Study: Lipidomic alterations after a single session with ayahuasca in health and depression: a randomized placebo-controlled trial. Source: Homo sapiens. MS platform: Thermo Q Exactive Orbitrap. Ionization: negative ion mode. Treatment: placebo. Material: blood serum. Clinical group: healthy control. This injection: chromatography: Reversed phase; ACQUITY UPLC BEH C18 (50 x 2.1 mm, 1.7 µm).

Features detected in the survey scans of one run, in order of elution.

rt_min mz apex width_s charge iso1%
13.33 274.9715 3.2e5 12 - -
13.33 196.9515 2.5e5 23 - -
13.33 560.9884 2.1e5 10 - -
13.33 437.0274 2.0e5 4 - -
13.33 410.8872 2.0e5 4 - -
13.33 489.2702 1.9e5 4 - -
13.35 596.9568 4.7e5 17 - -
13.35 386.9826 3.0e5 6 - -
13.35 550.9205 2.2e5 7 - -
13.35 506.9552 1.6e5 4 - -
13.36 401.9993 3.8e5 17 - -
13.36 424.9522 3.4e5 14 - -
13.36 613.0023 3.2e5 11 - -
13.36 832.9122 2.7e5 13 - -
13.36 367.9966 2.5e5 9 - -
13.37 516.9345 3.4e5 5 - -
13.37 342.9489 3.0e5 15 - -
13.37 361.9894 2.5e5 25 - -
13.37 172.1423 2.3e5 13 - -
13.37 443.9935 1.8e5 4 - -
13.38 209.0043 3.7e5 19 - -
13.38 260.9461 2.9e5 6 - -
13.38 352.9779 2.5e5 7 - -
13.38 256.9458 2.5e5 12 - -
13.38 361.9794 2.3e5 15 - -
13.38 434.9806 2.1e5 7 - -
13.38 270.9750 2.0e5 4 - -
13.38 336.9515 1.9e5 6 - -
13.38 131.0712 1.7e5 10 - -
13.39 309.0318 4.4e5 32 - -
13.39 351.0159 3.5e5 11 - -
13.39 510.9179 3.3e5 12 - -
13.39 189.9795 3.3e5 28 - -
13.39 492.9605 3.2e5 20 - -
13.39 374.9793 2.6e5 6 - -
13.39 129.9757 2.5e5 12 - -
13.39 197.0821 2.4e5 14 - -
13.39 220.9809 2.4e5 12 - -
13.39 510.9664 2.1e5 8 - -
13.39 180.9400 1.7e5 4 - -
13.41 519.0311 3.7e5 16 - -
13.41 750.9091 3.5e5 12 - -
13.41 498.9659 3.3e5 14 - -
13.41 213.0768 3.3e5 107 - -
13.41 183.0330 3.1e5 12 - -
13.41 412.8958 2.5e5 11 - -
13.41 275.9646 2.2e5 4 - -
13.41 667.5992 1.7e5 7 - -
13.41 340.9866 1.7e5 9 - -
13.42 427.0019 4.6e5 11 - -
13.42 336.9664 3.4e5 22 - -
13.42 688.9881 3.4e5 13 - -
13.42 541.0025 3.1e5 12 - -
13.42 452.9397 2.4e5 6 - -
13.42 229.0446 2.0e5 19 - -
13.42 257.0518 1.6e5 9 - -
13.42 197.9303 1.5e5 4 - -
13.43 682.9713 4.7e5 9 - -
13.43 670.5748 4.3e5 7 - -
13.43 660.5534 3.7e5 6 - -
13.43 213.0153 3.5e5 4 - -
13.43 197.9630 3.4e5 20 - -
13.43 383.0140 3.2e5 22 - -
13.43 785.0079 2.8e5 12 - -
13.43 617.9589 2.8e5 7 - -
13.43 188.9718 2.8e5 15 - -
13.43 380.0050 2.7e5 9 - -
13.43 198.1134 2.4e5 5 - -
13.43 427.2343 2.0e5 6 - -
13.43 241.0562 1.9e5 7 - -
13.44 554.9715 4.7e5 9 - -
13.44 738.9589 4.0e5 12 - -
13.44 590.9386 3.8e5 8 - -
13.44 234.9756 3.7e5 24 - -
13.44 509.0047 3.5e5 12 - -
13.44 141.0112 3.3e5 9 - -
13.44 433.0191 2.9e5 9 - -
13.44 584.9910 2.8e5 6 - -
13.44 508.9366 2.8e5 11 - -
13.44 462.9688 2.7e5 12 - -
13.44 451.2106 2.6e5 10 - -
13.44 423.1795 2.1e5 9 - -
13.44 255.9488 2.1e5 15 - -
13.44 459.2594 1.9e5 5 - -
13.44 443.9813 1.9e5 5 - -
13.44 461.0055 1.9e5 8 - -
13.46 748.9192 3.9e5 12 - -
13.46 610.9948 3.8e5 13 - -
13.46 518.9654 3.7e5 12 - -
13.46 189.0072 3.2e5 9 - -
13.46 700.9796 2.7e5 7 - -
13.47 344.0385 4.5e5 14 - -
13.47 830.9206 4.0e5 9 - -
13.47 732.9451 3.9e5 4 - -
13.47 216.9858 3.3e5 19 - -
13.47 535.9557 3.0e5 9 - -
13.47 836.9401 2.4e5 4 - -
13.47 583.0289 2.3e5 10 - -
13.47 351.9511 2.2e5 3 - -
13.47 209.9690 2.2e5 13 - -
